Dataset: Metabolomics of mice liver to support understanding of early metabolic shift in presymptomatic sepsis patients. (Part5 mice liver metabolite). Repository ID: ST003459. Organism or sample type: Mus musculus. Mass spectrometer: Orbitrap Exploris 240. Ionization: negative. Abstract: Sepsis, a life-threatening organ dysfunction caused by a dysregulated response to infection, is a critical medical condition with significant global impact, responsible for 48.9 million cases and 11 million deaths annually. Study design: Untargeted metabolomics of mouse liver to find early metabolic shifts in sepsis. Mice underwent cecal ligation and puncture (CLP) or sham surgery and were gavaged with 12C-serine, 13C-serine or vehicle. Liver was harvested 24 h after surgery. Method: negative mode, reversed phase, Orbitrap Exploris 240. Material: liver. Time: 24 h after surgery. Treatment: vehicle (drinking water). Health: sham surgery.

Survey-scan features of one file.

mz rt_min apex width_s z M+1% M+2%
85.947 10.82 6.2e5 3 - - -
115.921 10.82 5.0e5 3 - - -
99.926 10.82 3.3e5 3 - - -
116.929 10.82 3.0e5 3 - - -
98.939 10.82 2.7e5 3 - - -
68.996 10.92 1.2e6 31 - - -
100.934 10.95 2.9e6 3 - - -
529.803 10.95 2.3e6 3 - - -
352.853 10.95 1.6e6 3 - - -
144.923 10.95 1.3e6 3 - - -
200.859 10.95 7.7e5 3 - - -
515.823 10.95 7.6e5 3 1 16 -
338.874 10.95 5.1e5 3 - - -
527.808 10.95 4.9e5 3 - - -
525.809 10.95 2.6e5 3 - - -
498.785 10.95 2.3e5 3 - - -
100.934 11.11 1.8e6 11 - - -
68.996 11.14 1.3e6 37 - - -
127.870 11.27 1.0e6 131 - - -
112.986 11.37 2.8e6 124 - - -
132.868 11.54 3.3e5 183 - - -
100.934 11.68 2.0e6 18 - - -
100.934 11.77 1.1e6 8 - - -
135.902 11.80 3.1e6 65 - - -
100.934 12.02 3.0e6 3 - - -
100.934 12.19 2.1e6 11 - - -
125.873 12.35 1.5e6 149 - - -
100.934 12.40 3.4e6 4 - - -
101.934 12.40 4.0e5 3 - - -
100.934 12.52 2.0e6 10 - - -
100.934 12.71 1.4e6 9 - - -
125.873 12.79 1.5e6 37 - - -
529.802 12.85 3.4e5 4 - - -
99.926 12.86 2.7e5 3 - - -
115.921 12.86 2.5e5 3 - - -
135.902 12.93 3.1e6 59 - - -
100.934 13.02 1.6e6 12 - - -
454.135 13.02 3.3e5 6 1 23 67
529.803 13.10 1.0e6 3 - - -
352.853 13.10 6.1e5 3 - - -
515.823 13.10 3.7e5 3 1 20 -
200.859 13.10 2.4e5 3 - - -
100.934 13.19 1.9e6 9 - - -
112.986 13.37 2.6e6 20 - - -
100.934 13.75 2.9e6 5 - - -
200.859 13.75 2.9e5 3 - - -
529.803 13.84 5.7e5 3 - - -
200.859 13.84 3.9e5 3 - - -
100.934 14.18 2.6e6 7 - - -
125.873 14.19 1.5e6 96 - - -
100.934 14.36 3.0e6 11 - - -
412.192 14.36 7.3e5 13 1 31 -
464.164 14.39 2.3e5 14 1 21 33
474.193 14.41 3.2e5 13 1 26 -
100.934 14.52 2.6e6 11 - - -
529.803 14.90 4.7e5 5 - - -
115.921 14.90 4.5e5 5 - - -
200.859 14.90 2.5e5 5 - - -
101.934 14.94 6.2e5 5 - - -
98.939 14.94 2.8e5 5 - - -
